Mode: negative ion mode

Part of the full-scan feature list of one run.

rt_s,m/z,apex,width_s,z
268,206.967,1.3e1,3,-
270,579.970,3.8e1,4,-
270,423.178,1.9e1,3,-
270,195.972,2.9e1,4,-
270,248.847,2.3e1,3,-
270,451.025,1.4e1,4,-
270,168.838,1.0e1,5,-
271,1014.036,4.2e1,3,-
271,532.983,3.9e1,4,-
271,259.012,3.8e1,3,-
271,574.979,3.5e1,3,-
271,283.994,3.3e1,3,-
271,960.128,3.0e1,3,-
271,571.969,2.3e1,4,-
271,1489.115,2.0e1,2,-
271,121.025,1.3e1,4,-
271,184.864,1.2e1,5,-
271,491.044,1.1e1,3,-
271,359.013,1.0e1,3,-
271,565.036,8.1e0,7,-
271,525.045,4.7e1,3,-
271,1012.048,4.1e1,3,-
271,547.023,3.0e1,5,-
271,519.025,2.9e1,3,-
271,170.829,1.7e1,5,-
271,183.015,1.5e1,5,-
271,625.987,1.0e1,4,-
272,332.013,2.6e1,4,-
272,565.953,1.9e1,4,-
272,196.881,1.1e1,3,-
272,466.085,2.3e1,4,-
273,838.492,2.1e1,3,-
273,545.061,1.0e1,5,-
273,513.058,2.0e1,4,-
273,593.161,1.5e1,3,-
273,179.053,1.3e1,3,-
273,173.870,7.6e0,5,-
274,421.155,6.2e1,3,-
274,520.069,2.7e1,4,-
274,433.199,2.6e1,5,-
